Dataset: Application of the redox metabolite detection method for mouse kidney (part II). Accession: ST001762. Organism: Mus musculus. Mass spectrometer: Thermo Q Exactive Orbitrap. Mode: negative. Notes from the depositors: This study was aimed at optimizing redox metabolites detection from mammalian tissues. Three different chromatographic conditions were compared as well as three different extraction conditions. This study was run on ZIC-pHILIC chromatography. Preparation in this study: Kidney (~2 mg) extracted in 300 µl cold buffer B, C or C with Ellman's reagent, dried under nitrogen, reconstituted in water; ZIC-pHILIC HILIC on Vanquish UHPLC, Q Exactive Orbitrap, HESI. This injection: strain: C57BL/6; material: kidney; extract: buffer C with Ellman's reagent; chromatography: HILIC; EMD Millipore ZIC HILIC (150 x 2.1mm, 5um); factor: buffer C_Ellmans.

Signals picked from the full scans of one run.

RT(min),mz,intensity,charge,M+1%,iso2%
7.78,182.028,3.4e5,-,-,-
7.78,163.018,2.6e5,-,-,-
7.78,159.078,2.5e5,-,-,-
7.78,174.013,2.0e5,-,-,-
7.78,208.007,1.4e5,-,-,-
7.78,380.986,1.3e5,-,-,-
7.78,258.056,1.2e5,-,-,-
7.78,208.935,9.8e4,-,-,-
7.80,284.025,6.6e5,-,-,-
7.80,257.982,6.3e5,-,-,-
7.80,395.969,5.4e5,1,7,10
7.80,175.061,3.4e5,-,-,-
7.80,396.960,3.2e5,1,16,-
7.80,126.010,3.1e5,-,-,-
7.80,381.049,1.8e5,-,-,-
7.80,380.064,1.3e5,-,-,-
7.83,366.062,4.6e5,1,18,-
7.83,256.059,3.5e5,-,-,-
7.83,287.052,3.0e5,-,-,-
7.83,238.006,2.6e5,-,-,-
7.83,400.110,2.1e5,1,18,-
7.83,288.145,1.9e5,-,-,-
7.83,349.039,1.7e5,1,7,-
7.83,362.042,1.5e5,-,-,-
7.83,246.109,1.3e5,-,-,-
7.83,141.017,1.2e5,-,-,-
7.83,250.037,1.1e5,-,-,-
7.83,269.070,1.1e5,-,-,-
7.83,205.083,1.1e5,-,-,-
7.85,384.115,4.2e5,-,-,-
7.85,104.007,3.5e5,-,-,-
7.85,116.035,1.9e5,-,-,-
7.85,220.983,1.8e5,-,-,-
7.85,373.063,1.8e5,-,-,-
7.85,92.928,1.6e5,-,-,-
7.85,163.034,1.4e5,-,-,-
7.85,209.006,1.3e5,-,-,-
7.85,242.115,1.2e5,-,-,-
7.85,136.863,1.1e5,-,-,-
7.87,160.992,4.4e5,-,-,-
7.87,163.018,3.8e5,-,-,-
7.87,332.057,3.4e5,1,23,16
7.87,138.020,3.3e5,-,-,-
7.87,351.074,2.7e5,-,-,-
7.87,264.160,1.8e5,-,-,-
7.87,145.051,1.4e5,-,-,-
7.87,294.180,1.3e5,-,-,-
7.90,334.047,1.1e6,-,-,-
7.90,535.117,6.2e5,-,-,-
7.90,369.099,5.4e5,-,-,-
7.90,324.130,3.4e5,1,7,-
7.90,197.808,2.8e5,-,-,-
7.90,303.058,1.9e5,-,-,-
7.90,557.101,1.3e5,-,-,-
7.90,325.042,9.9e4,-,-,-
7.90,153.992,9.4e4,-,-,-
7.92,328.060,3.4e5,1,22,-
7.92,266.999,3.3e5,-,-,-
7.92,333.069,2.6e5,-,-,-
7.92,272.054,2.1e5,-,-,-
7.92,195.811,2.0e5,-,-,-
7.92,357.057,1.8e5,-,-,-
7.92,482.026,1.1e5,-,-,-
7.92,354.068,1.1e5,-,-,-
7.95,485.019,6.5e5,-,-,-
7.95,363.038,5.7e5,-,-,-
7.95,168.024,5.4e5,-,-,-
7.95,132.868,4.3e5,-,-,-
7.95,369.014,2.8e5,-,-,-
7.95,134.865,2.2e5,-,-,-
7.95,500.078,2.1e5,-,-,-
7.95,353.036,2.0e5,-,-,-
7.95,536.120,1.5e5,-,-,-
7.95,266.014,1.5e5,-,-,-
7.95,319.140,1.4e5,-,-,-
7.95,248.060,1.4e5,-,-,-
7.95,156.979,1.4e5,-,-,-
7.95,250.037,1.3e5,-,-,-
7.95,357.180,1.3e5,-,-,-
7.95,248.700,1.1e5,-,-,-
7.97,404.057,3.3e5,-,-,-
7.97,808.123,6.6e5,1,31,-
7.97,165.029,6.4e5,-,-,-
7.97,336.062,4.3e5,-,-,-
7.97,481.023,4.2e5,-,-,-
7.97,158.119,4.0e5,-,-,-
7.97,329.073,3.9e5,1,20,-
7.97,220.119,2.8e5,-,-,-
7.97,299.062,2.6e5,-,-,-
7.97,217.030,1.9e5,-,-,-
7.97,178.109,1.8e5,-,-,-
7.97,199.805,1.7e5,-,-,-
7.97,201.052,1.6e5,-,-,-
7.97,74.962,1.6e5,-,-,-
7.97,393.157,1.2e5,-,-,-
7.97,642.130,1.2e5,-,-,-
7.97,350.078,1.1e5,-,-,-
7.97,325.041,1.1e5,-,-,-
7.97,330.131,1.0e5,-,-,-
7.97,317.136,9.9e4,-,-,-
7.97,370.102,9.7e4,-,-,-
8.00,160.098,5.1e5,-,-,-
8.00,287.125,3.7e5,-,-,-
8.00,357.068,3.2e5,-,-,-
8.00,339.075,3.0e5,-,-,-
8.00,262.130,2.9e5,-,-,-
8.00,341.019,2.0e5,-,-,-
8.00,486.022,1.6e5,-,-,-
8.00,267.007,1.4e5,-,-,-
8.00,381.543,1.4e5,-,-,-
8.00,425.077,1.4e5,-,-,-
8.00,639.203,1.2e5,-,-,-
8.00,257.115,1.1e5,-,-,-
8.00,97.973,1.1e5,-,-,-
8.00,404.558,9.5e4,-,-,-
8.02,316.966,1.1e5,-,-,-
8.02,254.698,9.2e5,3,38,-
8.02,226.000,7.8e5,-,-,-
8.02,245.114,5.6e5,1,15,-
8.02,296.135,2.2e5,-,-,-
8.02,205.160,1.3e5,-,-,-
8.02,249.150,1.2e5,-,-,-
8.02,332.125,1.0e5,-,-,-
8.04,403.556,1.1e6,-,-,-
8.04,210.983,4.8e5,-,-,-
8.04,132.868,3.6e5,-,-,-
8.04,344.036,1.7e5,-,-,-
8.04,345.068,9.9e4,-,-,-
8.06,343.052,2.3e5,-,-,-
8.06,354.947,1.7e5,-,-,-
8.07,383.115,1.2e6,-,-,-
8.07,173.093,1.1e6,-,-,-
8.07,155.000,8.3e5,-,-,-
8.07,199.991,5.4e5,-,-,-
8.07,308.067,5.0e5,-,-,-
8.07,114.476,4.3e5,-,-,-
8.07,796.098,4.1e5,1,42,-
8.07,311.062,4.0e5,-,-,-
8.07,339.976,2.1e5,-,-,-
8.07,315.057,2.0e5,-,-,-
8.07,99.045,1.6e5,-,-,-
8.07,229.000,1.4e5,-,-,-
8.07,136.863,1.3e5,-,-,-
8.07,70.556,1.3e5,-,-,-
8.07,377.124,1.1e5,-,-,-
8.07,385.110,1.0e5,-,-,-
8.09,228.000,6.8e5,-,-,-
8.09,322.001,9.6e4,-,-,-
8.09,154.963,9.6e5,-,-,-
8.09,226.012,7.0e5,-,-,-
8.09,108.004,6.8e5,-,-,-
8.09,323.079,4.0e5,-,-,-
8.09,228.951,3.8e5,-,-,-
8.09,117.997,3.7e5,-,-,-
8.09,126.968,3.6e5,-,-,-
8.09,186.957,3.6e5,-,-,-
8.09,213.982,3.2e5,-,-,-
8.09,310.067,3.1e5,-,-,-
8.09,476.117,2.8e5,-,-,-
8.09,282.055,2.7e5,-,-,-
8.09,313.024,2.6e5,-,-,-
8.09,110.991,2.3e5,-,-,-
8.09,149.046,1.7e5,-,-,-
8.09,332.147,1.4e5,-,-,-
8.09,694.011,1.4e5,1,20,-
8.09,322.083,1.3e5,-,-,-
8.09,374.906,1.2e5,-,-,-
8.09,313.057,1.2e5,-,-,-
8.09,511.013,1.2e5,-,-,-
8.09,350.054,1.0e5,-,-,-
8.09,322.994,9.9e4,-,-,-
8.09,396.961,9.8e4,-,-,-
8.09,408.888,9.7e4,-,-,-
8.11,368.158,2.6e5,-,-,-
8.12,138.968,1.0e6,-,-,-
8.12,123.999,9.9e5,-,-,-
8.12,546.958,5.0e5,1,37,31
8.12,216.993,2.8e5,-,-,-
8.12,79.249,2.7e5,-,-,-
8.12,271.067,2.5e5,-,-,-
8.12,140.984,2.3e5,-,-,-
8.12,80.965,2.1e5,-,-,-
8.12,713.996,2.0e5,-,-,-
8.12,250.980,1.7e5,-,-,-
8.12,342.151,1.6e5,-,-,-
8.12,151.994,1.5e5,-,-,-
8.12,164.039,1.3e5,-,-,-
8.12,419.091,1.3e5,-,-,-
8.12,244.023,1.2e5,-,-,-
8.14,656.973,1.1e6,1,26,16
8.14,509.018,1.0e6,1,19,-
8.14,692.014,9.0e5,1,27,-
8.14,214.996,8.2e5,-,-,-
8.14,320.998,7.7e5,-,-,-
8.14,182.988,5.8e5,-,-,-
8.14,155.993,4.8e5,-,-,-
8.14,289.038,4.5e5,-,-,-
8.14,198.986,4.4e5,-,-,-
8.14,182.010,3.9e5,-,-,-
8.14,316.966,3.9e5,-,-,-
